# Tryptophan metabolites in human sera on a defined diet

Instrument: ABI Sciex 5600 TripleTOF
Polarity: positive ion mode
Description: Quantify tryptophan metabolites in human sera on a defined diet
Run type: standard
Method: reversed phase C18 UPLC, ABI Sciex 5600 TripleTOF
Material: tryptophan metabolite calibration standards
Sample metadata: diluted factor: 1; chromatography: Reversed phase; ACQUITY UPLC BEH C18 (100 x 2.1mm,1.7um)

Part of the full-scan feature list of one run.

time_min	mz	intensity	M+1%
14.41	151.146	8.0e1	-
14.41	323.223	7.4e1	-
14.41	265.282	5.9e1	-
14.45	299.258	1.3e2	-
14.49	211.130	2.2e2	-
14.49	223.121	1.9e2	-
14.49	239.265	1.9e2	-
14.49	311.186	1.8e2	-
14.49	123.094	1.8e2	-
14.49	241.282	1.8e2	-
14.49	283.258	1.6e2	-
14.49	242.313	1.6e2	-
14.49	157.101	1.6e2	-
14.49	85.001	1.4e2	-
14.49	241.134	1.4e2	-
14.49	381.241	1.3e2	-
14.49	121.112	1.3e2	-
14.49	325.203	1.2e2	-
14.49	235.159	1.2e2	-
14.49	355.154	1.2e2	-
14.49	309.171	1.1e2	-
14.49	95.094	1.1e2	-
14.49	309.206	1.1e2	-
14.49	269.169	1.1e2	-
14.49	265.212	1.0e2	-
14.49	265.135	1.0e2	-
14.49	271.224	9.5e1	-
14.49	111.127	9.4e1	-
14.49	105.963	9.2e1	-
14.49	293.208	9.0e1	-
14.49	271.297	8.7e1	-
14.49	52.009	8.0e1	-
14.49	59.053	7.6e1	-
14.49	209.178	6.3e1	-
14.53	215.150	1.8e2	-
14.53	278.246	1.4e2	-
14.53	187.084	1.4e2	-
14.53	326.422	1.4e2	-
14.53	163.131	1.4e2	-
14.53	209.140	1.2e2	-
14.53	353.198	1.2e2	-
14.53	351.299	1.2e2	-
14.53	293.175	1.1e2	-
14.53	161.029	1.0e2	-
14.53	242.150	8.6e1	-
14.53	249.174	7.5e1	-
14.53	203.075	6.0e1	-
14.57	369.237	1.7e2	-
14.61	199.115	2.3e2	-
14.61	245.108	1.5e2	-
14.61	215.112	1.3e2	-
14.61	372.151	1.2e2	-
14.61	181.105	1.2e2	-
14.61	373.149	1.0e2	-
14.61	217.184	1.0e2	-
14.61	297.200	8.8e1	-
14.61	207.126	7.9e1	-
14.61	332.155	7.3e1	-
14.61	120.093	5.9e1	-
14.64	240.225	1.1e2	-
14.64	194.139	1.1e2	-
14.64	249.142	7.5e1	-
14.68	239.155	1.1e2	-
14.68	125.997	9.2e1	-
14.68	213.169	8.8e1	-
14.76	237.137	1.5e2	-
14.76	293.251	9.3e1	-
14.80	395.270	1.3e2	-
14.80	205.181	5.6e1	-
14.80	113.046	5.3e1	-
14.84	213.136	2.0e2	-
14.84	343.177	1.9e2	-
14.84	271.148	1.9e2	-
14.84	169.104	1.7e2	-
14.84	489.426	1.6e2	-
14.84	196.127	1.5e2	-
14.84	123.094	1.3e2	-
14.84	204.161	1.2e2	-
14.84	224.096	1.0e2	-
14.84	258.130	1.0e2	-
14.84	235.233	9.1e1	-
14.84	133.942	7.5e1	-
14.84	175.166	6.8e1	-
14.84	201.110	6.3e1	-
14.84	265.174	6.2e1	-
14.84	189.074	5.8e1	-
14.87	147.107	5.0e1	-
14.99	235.197	1.6e2	-
14.99	184.908	1.1e2	-
14.99	279.131	1.0e2	-
14.99	140.107	9.1e1	-
14.99	251.190	5.5e1	-
14.99	126.067	4.2e1	-
15.03	140.002	2.1e2	-
15.03	115.105	2.0e2	-
15.03	241.281	1.8e2	-
15.03	103.965	1.7e2	-
15.03	179.126	1.5e2	-
15.03	123.065	1.5e2	-
15.03	112.967	1.5e2	-
15.03	229.239	1.5e2	-
15.03	125.104	1.4e2	-
15.03	125.977	1.3e2	-
15.03	351.297	1.1e2	-
15.03	197.101	1.1e2	-
15.03	137.076	1.1e2	-
15.03	197.142	1.0e2	-
15.03	99.958	1.0e2	-
15.03	84.952	9.2e1	-
15.03	97.073	8.0e1	-
15.03	167.123	8.0e1	-
15.03	153.072	7.7e1	-
15.03	95.057	7.1e1	-
15.03	119.097	6.7e1	-
15.03	281.205	6.4e1	-
15.03	185.103	5.8e1	-
15.03	114.065	5.5e1	-
15.07	220.205	2.5e2	-
15.07	273.202	2.4e2	-
15.07	253.247	2.2e2	-
15.07	306.198	2.1e2	-
15.07	283.150	2.0e2	-
15.07	297.281	2.0e2	-
15.07	178.178	2.0e2	-
15.07	295.187	1.9e2	-
15.07	383.347	1.9e2	-
15.07	279.127	1.9e2	-
15.07	393.261	1.9e2	-
15.07	226.207	1.9e2	-
15.07	487.424	1.9e2	-
15.07	443.392	1.8e2	-
15.07	187.083	1.8e2	-
15.07	319.264	1.8e2	-
15.07	220.136	1.8e2	-
15.07	268.136	1.5e2	-
15.07	129.067	1.5e2	-
15.07	369.235	1.5e2	-
15.07	394.351	1.5e2	-
15.07	355.331	1.4e2	-
15.07	403.144	1.4e2	-
15.07	355.155	1.2e2	-
15.07	153.108	1.2e2	-
15.07	153.143	1.2e2	-
15.07	351.148	1.1e2	-
15.07	291.194	1.1e2	-
15.07	395.217	1.0e2	-
15.07	245.109	1.0e2	-
15.07	144.011	9.9e1	-
15.07	352.360	9.3e1	-
15.07	223.121	9.3e1	-
15.07	151.145	8.6e1	-
15.07	284.300	8.4e1	-
15.07	111.054	8.3e1	-
15.07	110.018	7.9e1	-
15.07	293.174	7.9e1	-
15.07	177.073	7.6e1	-
15.07	137.128	7.5e1	-
15.07	87.944	7.4e1	-
15.07	207.200	7.1e1	-
15.07	135.130	7.0e1	-
15.07	100.085	7.0e1	-
15.07	130.171	6.3e1	-
15.10	199.117	2.4e2	-
15.10	218.134	1.9e2	-
15.14	277.248	2.2e2	-
15.14	213.136	1.8e2	-
15.14	359.361	1.7e2	-
15.14	302.180	1.7e2	-
15.14	221.140	1.7e2	-
15.14	375.302	1.6e2	-
15.14	323.296	1.5e2	-
15.14	225.140	1.4e2	-
15.14	194.140	1.4e2	-
15.14	269.170	1.4e2	-
15.14	207.159	1.3e2	-
15.14	111.091	1.2e2	-
15.14	144.998	1.2e2	-
15.14	351.225	1.2e2	-
15.14	175.168	1.1e2	-
15.14	270.316	1.1e2	-
15.14	125.119	1.1e2	-
15.14	140.977	1.0e2	-
15.14	186.243	9.9e1	-
15.14	91.019	9.8e1	-
15.14	201.100	9.1e1	-
15.14	265.137	8.3e1	-
15.14	101.070	7.7e1	-
15.14	149.108	7.7e1	-
15.14	151.091	7.6e1	-
15.14	267.301	7.4e1	-
15.14	83.944	5.7e1	-
15.18	419.334	1.1e2	-
15.18	165.109	9.3e1	-
15.18	74.065	8.9e1	-
15.18	139.054	8.3e1	-
15.18	109.074	5.4e1	-
15.18	74.102	4.7e1	-
15.22	221.179	2.4e2	-
15.22	351.348	2.0e2	-
15.22	171.166	1.3e2	-
15.22	185.006	1.2e2	-
15.22	148.102	1.1e2	-
15.22	155.123	1.0e2	-
15.22	107.095	6.6e1	-
15.22	133.114	6.5e1	-
15.22	80.947	5.3e1	-
15.26	54.036	1.6e2	-
15.26	61.012	8.9e1	-
15.26	193.107	8.2e1	-
15.26	64.010	5.2e1	-
15.30	81.057	8.4e1	-
15.33	168.091	9.3e1	-
15.41	393.255	1.1e2	-
15.41	209.106	1.0e2	-
15.41	93.078	6.1e1	-
15.45	218.138	2.2e2	-
15.45	270.311	2.2e2	-
15.45	371.149	2.1e2	-
15.45	90.514	2.1e2	-
15.45	350.300	2.0e2	-
15.45	241.280	2.0e2	-
15.45	164.161	1.9e2	-
15.45	251.156	1.9e2	-
15.45	279.128	1.9e2	-
15.45	113.143	1.8e2	-
15.45	211.194	1.8e2	-
15.45	267.155	1.6e2	-
15.45	241.137	1.6e2	-
15.45	311.219	1.5e2	-
15.45	262.185	1.5e2	-
15.45	170.113	1.4e2	-
15.45	138.141	1.4e2	-
15.45	332.159	1.3e2	-
15.45	237.176	1.3e2	-
15.45	199.115	1.3e2	-
15.45	293.241	1.3e2	-
15.45	95.094	1.2e2	-
15.45	357.326	1.2e2	-
15.45	127.975	1.2e2	-
15.45	209.140	1.2e2	-
15.45	151.128	1.1e2	-
15.45	258.129	1.1e2	-
15.45	111.091	1.1e2	-
15.45	129.081	1.0e2	-
15.45	207.125	9.8e1	-
15.45	104.080	9.0e1	-
15.45	166.008	8.9e1	-
15.45	487.425	8.1e1	-
15.45	86.067	7.7e1	-
15.49	85.001	9.6e1	-
15.49	245.127	9.2e1	-
15.49	102.100	8.7e1	-
15.49	215.113	8.6e1	-
15.49	384.373	8.2e1	-
15.49	223.195	8.1e1	-
15.49	312.363	7.7e1	-
15.49	240.126	6.4e1	-
15.49	213.209	5.5e1	-
15.56	235.160	8.5e1	-
15.56	327.244	8.2e1	-
15.56	227.158	7.8e1	-
15.56	145.137	5.1e1	-
15.56	200.098	4.6e1	-
15.60	197.110	6.2e1	-
15.60	139.089	5.7e1	-
15.64	407.391	1.3e2	-
15.64	363.356	1.3e2	-
15.64	489.423	9.4e1	-
15.64	204.163	8.2e1	-
15.64	151.092	7.9e1	-
15.68	271.148	1.2e2	-
15.68	442.358	1.1e2	-
15.68	329.203	8.6e1	-
15.68	80.950	8.5e1	-
15.68	243.916	8.3e1	-
15.68	184.909	7.6e1	-
15.68	191.127	7.5e1	-
15.76	283.211	1.4e2	-
15.76	477.379	6.8e1	-
15.79	311.182	1.1e2	-
15.79	128.089	8.8e1	-
15.79	229.169	6.2e1	-
15.87	265.135	9.9e1	-
15.87	268.138	9.3e1	-
15.87	490.425	9.0e1	-
15.87	137.979	6.7e1	-
15.87	191.091	6.2e1	-
15.91	271.293	1.3e2	-
15.91	283.333	9.3e1	-
15.91	251.193	6.9e1	-
15.91	316.218	6.7e1	-
15.91	109.075	5.9e1	-
15.95	285.316	2.3e2	-
15.95	163.128	1.5e2	-
15.95	207.198	9.2e1	-
15.95	143.121	6.2e1	-
15.99	209.104	1.5e2	-
15.99	253.172	1.1e2	-
15.99	239.179	1.1e2	-
15.99	295.156	1.1e2	-
15.99	223.122	1.0e2	-
15.99	147.129	9.8e1	-
15.99	227.154	9.6e1	-
15.99	291.193	9.3e1	-
15.99	219.133	9.1e1	-
15.99	166.104	9.0e1	-
15.99	321.171	5.8e1	-
16.02	341.134	1.9e2	-
16.02	215.150	1.9e2	-
16.02	185.136	1.8e2	-
16.02	309.169	1.7e2	-
16.02	261.178	1.7e2	-
16.02	181.105	1.4e2	-
16.02	239.266	1.4e2	-
16.02	237.138	1.4e2	-
16.02	268.135	1.1e2	-
16.02	185.007	1.1e2	-
16.02	165.108	1.0e2	-
16.02	224.097	9.5e1	-
16.02	191.126	8.6e1	-
16.02	216.152	8.5e1	-
16.02	145.137	7.7e1	-
16.02	186.242	7.5e1	-
16.02	206.116	7.4e1	-
16.02	177.076	7.3e1	-
16.02	97.109	7.3e1	-
16.02	283.190	7.2e1	-
16.02	403.144	6.5e1	-
16.02	149.077	5.6e1	-
16.02	135.057	5.5e1	-
16.02	121.979	5.0e1	-
16.06	249.214	1.8e2	-
16.06	194.139	1.3e2	-
16.06	169.104	1.2e2	-
16.06	489.423	9.4e1	-
16.06	233.108	9.1e1	-
16.06	137.126	7.5e1	-
16.10	381.346	2.1e2	-
16.10	251.077	1.3e2	-
16.10	197.104	1.2e2	-
16.10	211.136	1.1e2	-
16.14	178.143	1.2e2	-
16.14	104.079	4.4e1	-
16.18	367.220	1.1e2	-
16.18	461.392	9.4e1	-
16.18	183.121	9.3e1	-
16.18	200.098	8.9e1	-
16.18	281.174	8.4e1	-
16.18	91.018	7.7e1	-
16.18	161.030	5.7e1	-
16.22	354.297	2.1e2	-
16.22	127.973	1.0e2	-
16.22	215.114	9.8e1	-
16.22	363.123	8.7e1	-
16.22	355.118	8.2e1	-
16.25	352.358	1.1e2	-
16.25	207.160	1.1e2	-
16.25	243.912	8.9e1	-
16.25	323.187	8.6e1	-
16.25	373.149	7.6e1	-
16.25	199.192	7.2e1	-
16.25	123.128	6.3e1	-
16.25	130.098	5.5e1	-
16.29	140.002	1.9e2	-
16.29	140.106	9.1e1	-
16.33	235.233	1.5e2	-
16.33	241.136	1.4e2	-
16.33	355.154	1.3e2	-
16.33	184.908	8.4e1	-
16.33	269.171	8.3e1	-
16.33	253.246	6.8e1	-
16.37	307.190	1.4e2	-
16.37	140.988	1.3e2	-
16.37	133.943	1.0e2	-
16.37	125.119	8.0e1	-
16.41	103.965	2.0e2	-
16.41	327.219	2.0e2	-
16.41	92.045	1.6e2	-
16.41	213.135	1.6e2	-
16.41	85.002	1.3e2	-
16.41	178.178	1.3e2	-
16.41	109.111	1.3e2	-
16.41	61.011	1.2e2	-
16.41	53.847	1.1e2	-
16.41	102.136	1.0e2	-
16.41	277.175	1.0e2	-
16.41	144.997	1.0e2	-
16.41	326.419	9.9e1	-
16.41	425.271	9.5e1	-
16.41	356.346	9.5e1	-
16.41	350.297	8.6e1	-
16.41	52.009	7.9e1	-
16.41	265.284	7.4e1	-
16.41	110.018	7.3e1	-
16.41	57.938	6.2e1	-
16.41	141.105	6.1e1	-
16.41	107.095	5.8e1	-
16.48	171.118	2.4e2	-
16.48	118.097	2.3e2	-
16.48	279.128	2.2e2	-
